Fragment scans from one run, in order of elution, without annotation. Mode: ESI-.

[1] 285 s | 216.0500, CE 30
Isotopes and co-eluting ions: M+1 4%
#m/z;Relative
56.0192;32
82.9120;29
216.0498;1000

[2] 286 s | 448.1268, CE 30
#m/z;Relative
74.0231;1000
386.3047;77

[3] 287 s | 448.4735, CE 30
#m/z;Relative
74.0231;1000
386.3045;76

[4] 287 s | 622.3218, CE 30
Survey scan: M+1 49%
#m/z;Relative
74.0232;178
142.9969;192
173.0078;49
448.3052;1000

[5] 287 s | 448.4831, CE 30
#m/z;Relative
74.0231;1000
386.3050;64

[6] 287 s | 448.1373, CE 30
#m/z;Relative
74.0231;1000
386.3046;71

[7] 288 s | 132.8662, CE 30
#m/z;Relative
118.9202;13
119.5425;15
132.8662;1000

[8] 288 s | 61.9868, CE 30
#m/z;Relative
61.9867;1000

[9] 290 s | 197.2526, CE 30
#m/z;Relative
64.8021;891
94.9696;1000

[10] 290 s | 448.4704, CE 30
#m/z;Relative
74.0231;1000
386.3051;74

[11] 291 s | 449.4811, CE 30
#m/z;Relative
74.0231;1000
75.0265;92
387.3080;76

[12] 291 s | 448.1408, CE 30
#m/z;Relative
74.0231;1000
386.3047;68

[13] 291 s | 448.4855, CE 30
#m/z;Relative
74.0231;1000
386.3051;74

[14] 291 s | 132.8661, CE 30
#m/z;Relative
63.1965;18
86.7385;19
102.0725;18
132.8661;1000

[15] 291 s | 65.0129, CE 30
#m/z;Relative
55.8981;9
65.0129;1000

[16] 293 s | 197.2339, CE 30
#m/z;Relative
58.6668;740
76.3309;1000
81.2905;703
101.7281;873
102.6912;847
115.1236;957

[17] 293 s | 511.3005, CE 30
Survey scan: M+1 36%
#m/z;Relative
61.9868;1000
196.8320;55
448.3059;96

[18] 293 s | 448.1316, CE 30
#m/z;Relative
74.0231;1000
112.0731;32
386.3043;62

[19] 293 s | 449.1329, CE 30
#m/z;Relative
74.0231;1000
75.0264;86
387.3079;58
405.3198;31

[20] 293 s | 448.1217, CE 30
#m/z;Relative
74.0231;1000
112.0731;31
386.3048;55
404.3156;33

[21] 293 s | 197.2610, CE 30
#m/z;Relative
50.4191;782
58.4240;764
140.7143;1000
167.7858;932

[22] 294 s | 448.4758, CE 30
#m/z;Relative
74.0231;1000
386.3046;47
404.3161;49

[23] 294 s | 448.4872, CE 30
#m/z;Relative
74.0231;1000
112.0731;31
386.3033;37
404.3152;59

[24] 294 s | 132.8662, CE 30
#m/z;Relative
51.3634;11
56.5943;10
59.1503;10
60.4625;11
62.6588;11
112.8214;11
132.8661;1000

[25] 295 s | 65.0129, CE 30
#m/z;Relative
54.7117;10
59.7411;10
60.4425;11
65.0129;1000

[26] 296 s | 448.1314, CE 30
#m/z;Relative
74.0231;1000
112.0731;32
402.2990;36
404.3153;78

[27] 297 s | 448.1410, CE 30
#m/z;Relative
74.0231;1000
402.2997;36
404.3159;80

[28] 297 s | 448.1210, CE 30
#m/z;Relative
74.0231;1000
112.0731;31
402.2986;37
404.3156;79

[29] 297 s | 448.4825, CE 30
#m/z;Relative
74.0231;1000
112.0731;42
402.2989;39
404.3157;85

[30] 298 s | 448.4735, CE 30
#m/z;Relative
74.0231;1000
402.3020;38
404.3154;82

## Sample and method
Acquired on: Thermo Q Exactive Plus Orbitrap
Preparation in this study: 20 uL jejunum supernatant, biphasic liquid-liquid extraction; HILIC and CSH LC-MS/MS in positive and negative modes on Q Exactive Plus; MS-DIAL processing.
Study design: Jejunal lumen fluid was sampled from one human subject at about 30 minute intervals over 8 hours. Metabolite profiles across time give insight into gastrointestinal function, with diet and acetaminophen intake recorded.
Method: HILIC, negative mode
Run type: pooled QC
Sample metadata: material: Jejunum
Title: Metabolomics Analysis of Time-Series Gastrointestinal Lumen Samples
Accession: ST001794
